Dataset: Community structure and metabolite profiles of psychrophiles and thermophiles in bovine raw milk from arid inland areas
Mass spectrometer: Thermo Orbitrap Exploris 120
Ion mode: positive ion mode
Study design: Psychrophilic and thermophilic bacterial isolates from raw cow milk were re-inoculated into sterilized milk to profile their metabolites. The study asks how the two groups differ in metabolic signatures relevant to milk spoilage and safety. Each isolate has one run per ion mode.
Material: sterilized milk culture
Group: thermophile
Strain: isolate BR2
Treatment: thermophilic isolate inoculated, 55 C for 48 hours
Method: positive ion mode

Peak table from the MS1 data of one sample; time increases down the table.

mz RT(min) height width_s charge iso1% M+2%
451.857 0.72 6.6e4 2 - - -
337.863 0.72 6.2e4 2 - - -
343.877 0.72 5.7e4 2 - - -
869.826 0.73 4.8e5 1 - - -
835.832 0.73 4.7e5 2 - - -
937.813 0.73 4.7e5 1 - - -
665.863 0.73 4.5e5 2 - - -
544.896 0.73 3.7e5 2 1 26 -
612.884 0.73 3.5e5 2 - - -
680.871 0.73 3.2e5 2 - - -
798.831 0.73 3.0e5 1 - - -
631.869 0.73 2.8e5 1 - - -
971.809 0.73 2.8e5 1 - - -
600.884 0.73 2.7e5 1 - - -
866.820 0.73 2.4e5 1 - - -
934.807 0.73 2.4e5 1 - - -
417.881 0.73 2.3e5 2 - - -
884.835 0.73 2.0e5 1 - - -
816.846 0.73 1.9e5 1 - - -
442.872 0.73 1.8e5 2 - - -
942.794 0.73 1.8e5 1 - - -
413.267 0.73 1.8e5 5 - - -
874.803 0.73 1.7e5 1 - - -
802.340 0.73 1.7e5 1 - - -
738.828 0.73 1.6e5 2 - - -
734.352 0.73 1.6e5 2 - - -
768.345 0.73 1.6e5 1 - - -
772.820 0.73 1.5e5 1 - - -
597.876 0.73 1.5e5 1 - - -
910.766 0.73 1.4e5 1 - - -
700.359 0.73 1.4e5 1 - - -
904.323 0.73 1.2e5 1 2 86 -
592.816 0.73 1.1e5 2 - - -
677.801 0.73 1.1e5 2 - - -
704.834 0.73 1.1e5 1 - - -
428.891 0.73 9.5e4 1 - - -
782.809 0.73 9.2e4 2 - - -
488.873 0.73 9.1e4 1 - - -
518.812 0.73 9.0e4 2 - - -
550.917 0.73 8.8e4 1 - - -
745.789 0.73 8.5e4 2 - - -
168.920 0.73 7.2e4 2 - - -
608.869 0.73 7.0e4 1 - - -
253.910 0.73 5.0e5 3 - - -
576.847 0.73 5.0e5 2 - - -
712.821 0.73 5.0e5 2 1 16 22
644.834 0.73 4.7e5 2 - - -
872.836 0.73 4.4e5 1 - - -
940.824 0.73 4.4e5 1 - - -
275.892 0.73 4.1e5 3 - - -
854.815 0.73 3.9e5 1 1 26 -
846.829 0.73 3.9e5 1 - - -
780.809 0.73 3.8e5 2 - - -
744.845 0.73 3.6e5 1 - - -
778.841 0.73 3.5e5 1 - - -
877.813 0.73 3.4e5 1 1 49 -
349.893 0.73 3.2e5 3 - - -
812.834 0.73 3.1e5 1 - - -
916.785 0.73 3.1e5 2 - - -
848.797 0.73 3.0e5 2 - - -
843.820 0.73 3.0e5 1 - - -
676.858 0.73 2.9e5 1 - - -
710.853 0.73 2.8e5 1 - - -
479.855 0.73 2.6e5 2 - - -
775.831 0.73 2.6e5 1 1 29 -
707.843 0.73 2.5e5 1 - - -
809.826 0.73 2.5e5 2 - - -
984.774 0.73 2.4e5 2 - - -
880.821 0.73 2.4e5 1 - - -
703.366 0.73 2.4e5 1 - - -
914.817 0.73 2.3e5 1 - - -
741.837 0.73 2.3e5 1 - - -
621.844 0.73 2.2e5 2 - - -
774.791 0.73 2.2e5 2 - - -
737.361 0.73 2.1e5 1 - - -
911.808 0.73 2.1e5 1 - - -
870.329 0.73 2.1e5 1 - - -
771.354 0.73 2.0e5 1 - - -
252.877 0.73 2.0e5 2 - - -
805.348 0.73 2.0e5 1 - - -
361.891 0.73 2.0e5 3 - - -
162.907 0.73 1.8e5 3 - - -
836.333 0.73 1.8e5 1 - - -
873.338 0.73 1.7e5 1 - - -
389.886 0.73 1.7e5 2 - - -
842.769 0.73 1.7e5 3 - - -
979.794 0.73 1.7e5 1 - - -
893.792 0.73 1.6e5 1 - - -
945.801 0.73 1.6e5 1 - - -
615.830 0.73 1.5e5 2 - - -
669.373 0.73 1.5e5 1 - - -
673.850 0.73 1.5e5 1 - - -
578.846 0.73 1.5e5 2 - - -
975.318 0.73 1.5e5 1 2 158 -
238.908 0.73 1.3e5 3 - - -
524.829 0.73 1.3e5 2 - - -
646.835 0.73 1.2e5 2 - - -
728.792 0.73 1.2e5 2 - - -
907.330 0.73 1.2e5 1 - - -
683.817 0.73 1.1e5 1 - - -
